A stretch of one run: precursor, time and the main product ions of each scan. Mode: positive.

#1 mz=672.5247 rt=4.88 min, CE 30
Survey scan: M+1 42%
         m/z    Rel. Int.
-------------------------
      89.060          999
     150.174          276
     163.181          300
     176.913          338
     274.137          376
     304.018          293
     382.447          322
     503.761          306

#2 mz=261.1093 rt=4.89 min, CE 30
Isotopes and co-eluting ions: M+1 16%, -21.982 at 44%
         m/z    Rel. Int.
-------------------------
      74.097          362
      86.091          332
     148.965          322
     211.260          337
     212.192          329
     215.131          999
     261.110          898

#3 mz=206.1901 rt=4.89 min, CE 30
         m/z    Rel. Int.
-------------------------
      54.010           97
     117.858           90
     173.144           90
     177.150          110
     188.107          174
     188.142           91
     206.190          999

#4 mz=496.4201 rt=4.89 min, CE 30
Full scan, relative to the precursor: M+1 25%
         m/z    Rel. Int.
-------------------------
      83.052          251
      89.060          669
     133.086          643
     155.050          252
     178.174          322
     302.786          999
     355.124          277
     396.001          268

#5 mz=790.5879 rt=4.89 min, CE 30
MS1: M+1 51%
         m/z    Rel. Int.
-------------------------
      61.990          719
      89.060          999
     186.922          596
     302.794          900
     321.692          694
     380.393          683
     390.803          633
     502.404          681
     603.054          869
     778.693          724

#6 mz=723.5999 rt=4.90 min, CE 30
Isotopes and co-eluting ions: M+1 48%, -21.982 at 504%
         m/z    Rel. Int.
-------------------------
     115.101          147
     155.827          102
     229.927          117
     255.073          108
     257.862          114
     302.785          289
     302.805          229
     335.099          117
     340.399          120
     349.912          126
     455.183          118
     472.973          108
     544.788          141
     576.810          131
     723.599          999

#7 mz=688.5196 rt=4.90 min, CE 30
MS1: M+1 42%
         m/z    Rel. Int.
-------------------------
      61.922          420
      65.911          384
      89.060          993
     100.949          404
     112.857          447
     133.086          999
     134.095          441
     214.144          968
     214.156          956
     240.184          411
     307.077          543
     389.396          459
     432.952          423

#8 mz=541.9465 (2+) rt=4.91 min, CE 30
         m/z    Rel. Int.
-------------------------
      76.218          296
      78.921          273
      80.197          279
      88.218          264
      89.060          305
      98.105          286
     106.746          229
     133.086          343
     135.596          296
     139.799          262
     169.388          323
     210.612          309
     214.650          999
     214.667          342
     237.107          256
     315.167          307
     381.800          351
     389.089          281
     405.390          297
     728.739          306
     765.266          323
     779.059          336
     789.625          330

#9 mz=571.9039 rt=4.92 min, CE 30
         m/z    Rel. Int.
-------------------------
      52.549          311
      62.518          326
      67.406          295
      68.131          258
      88.516          299
      89.060          459
     105.214          271
     170.493          294
     214.511          306
     214.515          434
     214.528          999
     262.644          308
     263.584          296
     285.688          289
     395.505          310
     464.603          288

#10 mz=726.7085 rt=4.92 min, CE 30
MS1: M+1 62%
         m/z    Rel. Int.
-------------------------
      63.933          698
      77.027          960
     118.970          791
     150.010          849
     251.296          902
     302.799          999
     400.171          799
     400.668          853
     555.097          882
     690.730          832

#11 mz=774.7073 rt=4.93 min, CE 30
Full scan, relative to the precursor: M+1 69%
         m/z    Rel. Int.
-------------------------
      62.079          125
      62.905           78
      74.097          428
     210.815          168
     210.826          999
     217.819           84
     302.781          114
     302.800          149
     499.755           97
     698.325           86
     721.873          113

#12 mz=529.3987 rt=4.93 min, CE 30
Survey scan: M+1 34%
         m/z    Rel. Int.
-------------------------
      62.065          130
      65.003          100
      75.957           97
     153.883           88
     188.242           84
     195.182           99
     211.066          192
     211.077          999
     302.787          155
     500.078           94

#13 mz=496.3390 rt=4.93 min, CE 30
         m/z    Rel. Int.
-------------------------
      53.968          416
      89.060          999
     133.085          641
     141.108          423
     177.112          591
     225.782          470
     268.762          447
     302.800          834
     408.502          480
     427.339          473

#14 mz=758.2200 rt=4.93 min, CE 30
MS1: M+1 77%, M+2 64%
         m/z    Rel. Int.
-------------------------
      61.991          611
      62.012          608
      72.975          550
      89.871          559
     145.970          576
     176.834          532
     188.910          568
     225.126          557
     234.046          536
     285.797          536
     302.794          999
     313.049          557
     416.326          620
     473.311          579
     531.064          579

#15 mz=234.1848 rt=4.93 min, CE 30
         m/z    Rel. Int.
-------------------------
      73.029           96
      75.068           92
     133.099           88
     158.109           79
     173.081           86
     178.182           85
     234.185          999

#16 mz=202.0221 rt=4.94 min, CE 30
         m/z    Rel. Int.
-------------------------
      93.999          103
     125.096          111
     149.096          142
     167.106          284
     179.006          999
     185.117          136
     202.022          297

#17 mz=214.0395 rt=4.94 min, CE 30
         m/z    Rel. Int.
-------------------------
      93.047          133
     160.035          176
     172.788          171
     191.024          999
     214.040          303

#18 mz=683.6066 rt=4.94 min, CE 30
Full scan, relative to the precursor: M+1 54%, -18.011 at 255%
         m/z    Rel. Int.
-------------------------
      52.053          237
      65.892          211
     131.085          275
     199.850          233
     212.986          213
     372.439          337
     382.386          534
     384.325          999
     389.752          260
     439.017          211
     531.769          249

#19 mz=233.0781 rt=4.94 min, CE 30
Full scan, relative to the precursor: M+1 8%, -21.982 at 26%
         m/z    Rel. Int.
-------------------------
      61.988          894
      91.028          937
     142.940          984
     150.090          999

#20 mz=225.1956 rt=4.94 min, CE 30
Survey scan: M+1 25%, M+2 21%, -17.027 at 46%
         m/z    Rel. Int.
-------------------------
      79.881          148
     100.112          223
     125.834          142
     225.195          999

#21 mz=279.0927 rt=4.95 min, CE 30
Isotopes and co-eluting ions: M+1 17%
         m/z    Rel. Int.
-------------------------
      62.073          106
      87.999           69
      89.066           66
     106.919           64
     149.023          137
     210.911          231
     210.923          505
     279.092          999

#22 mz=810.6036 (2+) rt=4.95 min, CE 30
         m/z    Rel. Int.
-------------------------
     135.853          341
     147.512          236
     202.368          268
     214.646          999
     244.533          279
     276.998          291
     302.790          340
     343.793          245
     551.956          276
     854.933          351
     931.160          302
    1106.744          292

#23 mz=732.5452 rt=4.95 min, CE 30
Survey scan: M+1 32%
         m/z    Rel. Int.
-------------------------
      63.981          371
      85.975          349
      89.060          727
     213.881          999
     213.893          841
     245.862          454
     336.861          430
     425.518          419
     654.664          403
     708.482          473

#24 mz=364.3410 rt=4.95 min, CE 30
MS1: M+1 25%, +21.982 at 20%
         m/z    Rel. Int.
-------------------------
     156.916          817
     175.118          838
     217.807          814
     270.271          999
     302.787          980
     308.798          838

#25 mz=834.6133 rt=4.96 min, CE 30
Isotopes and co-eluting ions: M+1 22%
         m/z    Rel. Int.
-------------------------
      61.981          240
      89.060          334
     102.005          243
     178.171          217
     202.206          233
     215.275          999
     226.001          225
     235.168          246
     312.890          246
     320.353          266
     751.570          303
     755.276          344

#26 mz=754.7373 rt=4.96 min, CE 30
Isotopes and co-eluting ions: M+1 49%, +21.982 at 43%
         m/z    Rel. Int.
-------------------------
     101.090          606
     244.183          745
     302.796          999
     375.813          738
     551.066          822
     714.976          819

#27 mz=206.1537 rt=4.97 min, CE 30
         m/z    Rel. Int.
-------------------------
      62.062           64
      92.875           56
     128.902           60
     183.038          106
     188.107           74
     206.154          999

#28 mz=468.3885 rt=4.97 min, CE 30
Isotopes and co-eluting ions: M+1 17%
         m/z    Rel. Int.
-------------------------
      54.902          658
      89.060          999
     101.988          679
     140.176          702
     173.075          746
     302.785          778
     320.038          817
     325.056          822
     466.442          833

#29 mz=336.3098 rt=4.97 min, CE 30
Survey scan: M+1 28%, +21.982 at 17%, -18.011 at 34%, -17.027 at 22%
         m/z    Rel. Int.
-------------------------
      54.983          232
     104.072          339
     110.874          279
     151.096          370
     213.212          705
     213.224          999
     268.709          359

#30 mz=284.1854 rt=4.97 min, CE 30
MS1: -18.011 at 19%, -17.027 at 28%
         m/z    Rel. Int.
-------------------------
      60.016          999
      62.977          895
      71.883          847
      86.973          852

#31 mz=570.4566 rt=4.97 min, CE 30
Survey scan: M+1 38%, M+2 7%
         m/z    Rel. Int.
-------------------------
      53.937          139
      62.016          137
      89.060          999
     133.085          753

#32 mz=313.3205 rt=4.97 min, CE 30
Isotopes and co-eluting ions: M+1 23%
         m/z    Rel. Int.
-------------------------
      67.039          266
     141.133          220
     142.158          571
     160.934          235
     171.083          232
     172.169          322
     214.059          999
     302.789          446
     313.320          438

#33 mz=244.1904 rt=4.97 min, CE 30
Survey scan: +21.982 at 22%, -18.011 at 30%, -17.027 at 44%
         m/z    Rel. Int.
-------------------------
      74.029          346
      81.003          347
      94.913          337
     137.112          356
     163.147          442
     214.812          999
     244.191          371

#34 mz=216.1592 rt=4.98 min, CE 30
         m/z    Rel. Int.
-------------------------
     113.154          225
     144.002          231
     156.102          280
     181.122          358
     193.022          999
     196.214          211
     214.170          385
     214.180          897

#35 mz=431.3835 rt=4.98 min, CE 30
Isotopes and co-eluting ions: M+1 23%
         m/z    Rel. Int.
-------------------------
      80.104          103
     100.878          107
     110.939          112
     120.129           87
     159.937          111
     162.009          100
     179.233          100
     210.847          999
     302.797          310
     303.768          118
     427.690          119

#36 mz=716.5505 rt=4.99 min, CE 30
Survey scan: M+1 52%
         m/z    Rel. Int.
-------------------------
      52.988          368
      62.086          464
      66.019          378
      74.041          372
      89.060          999
     120.017          393
     133.086          551
     135.069          340
     155.929          323
     207.879          326
     302.784          776
     455.955          411
     503.213          404
     626.010          350
     641.170          417
     701.294          427

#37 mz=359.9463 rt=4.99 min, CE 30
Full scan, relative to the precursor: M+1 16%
         m/z    Rel. Int.
-------------------------
      74.092          205
     109.927          233
     143.991          224
     176.086          244
     214.751          224
     302.796          999

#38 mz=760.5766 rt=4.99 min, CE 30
         m/z    Rel. Int.
-------------------------
      89.060          999
     127.844          363
     131.070          325
     152.193          453
     233.047          353
     302.796          661
     341.769          347
     384.324          863
     575.276          402
     638.379          412

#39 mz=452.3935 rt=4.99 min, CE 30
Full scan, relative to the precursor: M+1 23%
         m/z    Rel. Int.
-------------------------
      89.060          296
     287.707          272
     302.791          999
     393.183          336

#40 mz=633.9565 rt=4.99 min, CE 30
         m/z    Rel. Int.
-------------------------
     118.880          836
     153.965          843
     159.203          668
     162.125          732
     174.097          739
     187.021          720
     188.902          674
     250.121          780
     296.023          834
     302.794          999
     334.869          821
     402.403          922
     512.870          824
     593.505          664
     616.656          891

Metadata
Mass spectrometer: Thermo Q Exactive HF-X Orbitrap
This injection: method: data-dependent MS2, positive mode; run type: pooled QC; material: Hep3B Cells; chromatography: Reversed phase; Thermo Accucore C30 (150 x 2.1mm,2.6um)
Project: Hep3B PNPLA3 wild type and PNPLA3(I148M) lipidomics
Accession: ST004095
